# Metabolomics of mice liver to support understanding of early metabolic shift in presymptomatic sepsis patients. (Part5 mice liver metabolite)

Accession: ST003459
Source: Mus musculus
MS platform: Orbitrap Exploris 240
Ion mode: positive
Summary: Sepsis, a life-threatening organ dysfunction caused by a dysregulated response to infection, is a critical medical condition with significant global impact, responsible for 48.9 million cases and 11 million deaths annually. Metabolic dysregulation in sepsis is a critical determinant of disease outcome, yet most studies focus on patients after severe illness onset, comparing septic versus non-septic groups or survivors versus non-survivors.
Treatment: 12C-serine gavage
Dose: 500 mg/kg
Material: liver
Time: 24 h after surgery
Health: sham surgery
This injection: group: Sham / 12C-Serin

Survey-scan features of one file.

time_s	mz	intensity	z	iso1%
430	151.112	3.7e5	-	-
430	888.490	2.9e5	-	-
431	645.149	2.1e6	-	-
431	806.184	2.1e6	-	-
431	806.312	1.9e6	-	-
431	717.055	1.8e6	-	-
431	806.060	1.8e6	2	67
431	790.176	1.7e6	-	-
431	811.300	1.7e6	3	114
431	811.802	1.6e6	-	-
431	702.380	1.6e6	3	97
431	806.436	1.5e6	-	-
431	716.498	1.5e6	-	-
431	645.350	1.3e6	-	-
431	782.617	1.2e6	3	133
431	790.053	1.2e6	2	82
431	644.948	1.2e6	2	79
431	227.175	1.0e6	-	-
431	790.304	9.8e5	-	-
431	805.934	9.1e5	-	-
431	378.239	8.9e5	-	-
431	717.165	8.8e5	-	-
431	939.141	8.5e5	-	-
431	939.343	8.4e5	-	-
431	808.779	8.3e5	3	88
431	789.926	8.0e5	2	119
431	373.245	8.0e5	-	-
431	803.289	7.8e5	-	-
431	702.826	7.5e5	-	-
431	973.559	7.5e5	-	-
431	702.270	7.3e5	3	160
431	150.969	7.2e5	-	-
431	695.974	6.9e5	-	-
431	576.210	6.8e5	-	-
431	719.275	6.7e5	-	-
431	671.248	6.3e5	-	-
431	699.679	6.0e5	-	-
431	632.243	5.8e5	-	-
431	632.344	5.4e5	-	-
431	749.779	5.1e5	-	-
431	777.532	4.7e5	-	-
431	632.544	4.6e5	-	-
431	719.164	4.2e5	-	-
431	107.085	3.9e5	-	-
431	698.144	3.9e5	-	-
431	764.522	3.6e5	3	208
431	722.824	3.5e5	-	-
431	688.571	3.1e5	-	-
431	696.390	2.0e6	2	74
431	958.951	1.8e6	-	-
431	782.786	1.6e6	-	-
431	702.492	1.6e6	-	-
431	756.417	1.6e6	3	135
431	685.253	1.6e6	-	-
431	733.062	1.6e6	-	-
431	686.112	1.4e6	-	-
431	742.426	1.2e6	3	70
431	732.951	1.1e6	3	103
431	695.831	1.1e6	-	-
431	783.120	1.0e6	-	-
431	808.614	9.6e5	2	77
431	824.695	8.2e5	-	-
431	824.442	7.8e5	-	-
431	695.687	7.4e5	-	-
431	811.135	7.2e5	-	-
431	567.814	7.2e5	-	-
431	695.543	7.1e5	-	-
431	732.839	7.1e5	3	207
431	824.567	6.8e5	-	-
431	733.397	6.8e5	-	-
431	659.856	6.8e5	-	-
431	973.759	6.7e5	-	-
431	632.445	6.6e5	-	-
431	671.103	6.5e5	-	-
431	806.688	6.5e5	-	-
431	938.943	6.2e5	-	-
431	921.353	6.2e5	-	-
431	921.498	5.9e5	-	-
431	921.642	5.9e5	-	-
431	782.452	5.9e5	-	-
431	660.056	5.6e5	-	-
431	557.071	5.2e5	-	-
431	777.306	4.8e5	-	-
431	801.795	4.5e5	3	173
431	688.373	4.2e5	-	-
431	660.156	4.1e5	-	-
431	835.448	3.6e5	-	-
431	708.592	3.5e5	-	-
431	169.122	2.5e5	-	-
432	672.584	2.0e6	-	-
432	840.226	1.9e6	2	65
432	672.383	1.8e6	-	-
432	698.413	1.4e6	3	139
432	672.784	1.3e6	-	-
432	839.980	1.2e6	2	158
432	672.986	1.0e6	-	-
432	672.183	9.0e5	-	-
432	842.971	7.4e5	2	61
432	843.221	6.3e5	-	-
432	801.967	6.0e5	3	85
432	789.874	4.7e5	-	-
432	191.972	4.6e5	-	-
432	560.321	4.2e5	3	164
432	693.386	3.7e5	-	-
432	710.888	3.6e5	-	-
432	809.612	3.4e5	-	-
433	251.185	2.1e6	-	-
433	629.366	7.5e5	-	-
433	711.087	5.6e5	-	-
433	686.791	5.2e5	-	-
433	117.091	2.9e5	-	-
433	830.050	1.1e6	-	-
433	830.447	7.5e5	-	-
433	857.987	7.5e5	-	-
433	833.254	7.4e5	-	-
433	809.279	5.3e5	-	-
433	858.236	5.0e5	-	-
433	749.760	5.0e5	-	-
433	756.627	4.7e5	-	-
434	830.251	9.8e5	-	-
434	817.469	9.5e5	1	58
434	825.211	8.7e5	2	52
434	673.369	7.6e5	3	160
434	808.942	7.4e5	2	69
434	825.463	7.0e5	2	52
434	817.802	6.2e5	3	100
434	97.076	5.8e5	-	-
434	720.131	5.1e5	-	-
434	839.649	4.7e5	2	125
434	781.441	2.7e5	-	-
434	104.963	2.3e5	-	-
434	207.159	2.1e5	-	-
435	709.697	1.7e6	-	-
435	638.877	1.7e6	2	66
435	332.197	1.5e6	-	-
435	839.816	1.2e6	-	-
435	827.645	1.2e6	1	83
435	155.047	1.1e6	-	-
435	103.039	1.1e6	-	-
435	199.094	1.0e6	-	-
435	177.112	1.0e6	-	-
435	746.853	1.0e6	-	-
435	741.696	7.8e5	-	-
435	649.236	7.7e5	-	-
435	649.361	7.3e5	-	-
435	746.995	7.2e5	-	-
435	741.983	7.2e5	-	-
435	870.827	6.8e5	-	-
435	349.152	6.5e5	-	-
435	741.553	6.3e5	-	-
435	741.841	6.2e5	-	-
435	746.708	5.9e5	-	-
435	649.111	5.7e5	-	-
435	746.567	5.5e5	-	-
435	777.687	5.3e5	-	-
435	648.985	5.3e5	-	-
435	871.159	4.8e5	-	-
435	720.275	4.4e5	-	-
435	836.967	4.3e5	-	-
435	167.107	3.8e5	-	-
435	101.060	3.1e5	-	-
435	356.254	1.7e6	-	-
435	712.129	1.3e6	-	-
435	710.270	1.2e6	-	-
435	712.272	1.1e6	-	-
435	829.981	1.0e6	-	-
435	842.154	7.8e5	-	-
435	842.322	7.1e5	-	-
435	711.555	6.7e5	-	-
435	710.413	6.3e5	-	-
435	686.392	6.3e5	-	-
435	870.995	6.1e5	-	-
435	818.641	5.7e5	-	-
435	689.193	5.2e5	-	-
435	712.416	4.6e5	-	-
435	862.244	3.1e5	-	-
436	861.742	1.3e6	-	-
436	861.491	1.2e6	2	55
436	689.394	1.1e6	-	-
436	689.595	9.0e5	-	-
436	179.107	8.6e5	-	-
436	689.794	7.9e5	-	-
436	392.255	5.7e5	-	-
436	843.483	4.2e5	2	155
437	88.021	7.8e5	-	-
437	151.112	5.5e5	-	-
437	211.094	1.9e6	-	-
437	231.207	1.8e6	-	-
437	684.942	9.1e5	-	-
437	684.799	7.7e5	-	-
437	203.128	6.7e5	-	-
437	842.051	5.8e5	-	-
437	793.207	5.7e5	-	-
437	202.144	4.2e5	-	-
437	123.117	3.6e5	-	-
437	183.101	3.0e5	-	-
438	685.088	8.3e5	-	-
439	431.265	5.6e5	-	-
439	227.125	2.0e6	-	-
439	172.133	1.5e6	-	-
439	155.107	9.1e5	-	-
440	781.125	9.0e5	3	150
441	834.364	1.2e6	-	-
442	783.701	1.6e6	-	-
442	839.323	1.2e6	-	-
442	734.721	1.0e6	-	-
442	843.730	9.6e5	-	-
442	783.431	9.2e5	-	-
442	808.418	9.0e5	-	-
442	842.743	4.8e5	-	-
443	833.608	1.3e6	-	-
443	839.529	1.2e6	-	-
443	839.462	1.1e6	-	-
443	255.207	1.8e6	-	-
443	254.173	1.5e6	-	-
443	775.299	6.9e5	-	-
444	758.543	1.5e6	-	-
444	782.427	1.1e6	-	-
444	804.688	1.0e6	-	-
444	866.906	1.0e6	-	-
445	774.423	2.1e6	2	148
445	688.711	2.1e6	-	-
445	885.483	1.9e6	-	-
445	804.813	1.6e6	-	-
445	919.783	1.3e6	-	-
445	715.501	1.2e6	-	-
445	920.070	1.1e6	-	-
448	857.454	1.0e6	-	-
448	857.301	1.6e6	-	-
448	826.827	1.3e6	-	-
448	839.368	1.1e6	-	-
449	771.572	2.0e6	-	-
449	796.414	1.4e6	-	-
449	771.675	1.3e6	-	-
449	771.840	1.2e6	-	-
449	309.227	9.7e5	-	-
449	860.418	7.4e5	-	-
450	746.878	1.5e6	-	-
450	758.297	1.1e6	-	-
450	203.086	8.0e5	-	-
450	829.292	7.0e5	-	-
450	642.698	1.6e6	-	-
450	770.639	1.0e6	-	-
453	240.079	1.9e6	-	-
454	212.164	1.3e6	-	-
454	158.027	9.0e5	-	-
456	214.180	1.9e6	-	-
457	203.128	1.3e6	-	-
457	772.868	6.2e5	-	-
457	185.117	3.9e5	-	-
458	181.122	1.2e6	-	-
458	284.295	5.0e5	-	-
459	851.966	1.0e6	-	-
460	87.044	2.1e6	-	-
460	205.143	1.1e6	-	-
460	381.254	1.1e6	-	-
460	223.133	6.6e5	-	-
460	820.255	5.5e5	-	-
460	852.299	5.4e5	-	-
460	257.222	1.2e6	-	-
460	337.116	7.0e5	-	-
460	186.149	5.2e5	-	-
461	332.161	2.0e6	-	-
461	315.134	5.6e5	-	-
462	163.075	8.1e5	-	-
462	384.296	6.1e5	-	-
462	367.269	5.6e5	-	-
462	201.149	2.8e5	-	-
463	259.238	1.4e6	-	-
464	217.122	9.3e5	-	-
464	273.110	7.3e5	-	-
464	207.057	2.1e6	-	-
464	299.062	1.3e6	-	-
464	495.224	1.2e6	-	-
466	266.152	2.0e6	-	-
466	298.178	1.5e6	-	-
466	243.195	1.2e6	-	-
466	177.055	1.0e6	-	-
466	242.211	9.1e5	-	-
466	227.212	6.5e5	-	-
466	95.085	5.8e5	-	-
466	135.080	2.1e6	-	-
466	107.049	1.4e6	-	-
466	754.398	5.6e5	-	-
467	109.101	1.2e6	-	-
468	241.178	5.8e5	-	-
468	123.080	2.6e5	-	-
468	155.107	5.4e5	-	-
468	195.138	3.4e5	-	-
469	346.223	7.5e5	-	-
469	219.138	3.3e5	-	-
470	225.061	2.1e6	-	-
470	225.043	7.9e5	-	-
470	215.164	3.9e5	-	-
470	183.138	2.7e5	-	-
470	448.218	1.7e6	-	-
471	237.157	7.5e5	-	-
471	170.154	6.9e5	-	-
471	225.148	3.5e5	-	-
471	201.149	3.3e5	-	-
471	197.154	2.7e5	-	-
472	265.104	9.2e5	-	-
472	317.243	7.1e5	-	-
472	308.170	6.1e5	-	-
472	442.337	4.3e5	-	-
472	237.147	4.0e5	-	-
472	102.091	3.2e5	-	-
472	100.076	3.2e5	-	-
472	137.132	2.8e5	-	-
472	304.894	4.1e5	-	-
473	98.984	5.8e5	-	-
474	174.992	1.6e6	-	-
474	534.254	1.1e6	-	-
474	348.990	7.3e5	-	-
474	350.987	7.2e5	-	-
474	176.989	5.2e5	-	-
474	254.994	4.5e5	-	-
474	758.571	2.6e5	-	-
474	244.206	3.5e5	-	-
475	244.191	2.1e5	-	-
476	202.180	6.8e5	-	-
476	266.139	3.9e5	-	-
476	87.077	2.5e5	-	-
477	620.291	8.2e5	-	-
477	242.212	4.1e5	-	-
478	269.174	2.2e5	-	-
478	167.107	2.1e5	-	-
478	225.149	1.3e6	-	-
478	203.128	2.3e5	-	-
479	81.070	1.3e6	-	-
479	139.148	1.2e6	-	-
479	309.204	5.9e5	-	-
479	97.101	5.4e5	-	-
479	177.127	5.1e5	-	-
479	277.179	3.6e5	-	-
479	427.317	3.6e5	-	-
479	396.274	3.0e5	-	-
479	217.143	2.3e5	-	-
479	205.159	2.3e5	-	-
479	187.148	2.8e5	-	-
480	87.082	5.8e5	-	-
481	209.154	1.3e6	-	-
481	225.196	1.0e6	-	-
481	228.269	8.2e5	-	-
481	369.384	2.8e5	-	-
481	213.149	2.6e5	-	-
481	285.206	2.5e5	-	-
481	307.188	2.5e5	-	-
481	213.185	2.3e5	-	-
481	181.122	2.3e5	-	-
481	251.047	2.0e5	-	-
481	376.298	6.0e5	-	-
481	683.293	2.0e5	-	-
482	295.190	4.8e5	-	-
482	318.281	4.6e5	-	-
482	299.062	2.8e5	-	-
482	267.195	2.6e5	-	-
482	297.242	2.5e5	-	-
482	500.379	2.0e5	-	-
483	198.185	3.4e5	-	-
484	288.290	9.1e5	-	-
484	227.201	7.2e5	-	-
484	258.206	3.7e5	-	-
484	384.275	3.4e5	-	-
484	340.348	3.0e5	-	-
484	210.185	2.1e5	-	-
484	194.116	2.0e5	-	-
485	249.206	1.5e6	1	13
485	302.269	1.3e6	-	-
485	381.298	8.0e5	1	24
485	437.194	6.5e5	-	-
485	119.086	5.8e5	-	-
485	319.175	4.1e5	-	-
485	271.188	3.2e5	-	-
485	184.170	3.0e5	-	-
485	115.112	2.3e5	-	-
485	616.177	1.0e6	1	36
485	219.138	6.9e5	-	-
485	173.154	3.2e5	-	-
485	223.169	2.7e5	-	-
485	255.158	2.2e5	-	-
485	341.305	2.1e5	-	-
486	254.211	4.4e5	-	-
486	620.363	3.6e5	-	-
487	230.248	7.8e5	-	-
487	214.253	4.8e5	-	-
487	217.122	3.9e5	-	-
487	331.217	3.1e5	-	-
487	283.188	3.1e5	-	-
487	225.128	2.9e5	-	-
487	193.159	2.3e5	-	-
488	171.102	2.0e6	-	-
488	189.112	7.8e5	-	-
488	129.055	7.7e5	-	-
488	143.070	4.2e5	-	-
489	227.164	2.0e6	1	13
489	209.154	1.6e6	1	16
489	249.146	8.3e5	-	-
489	706.328	4.3e5	-	-
489	253.180	4.0e5	-	-
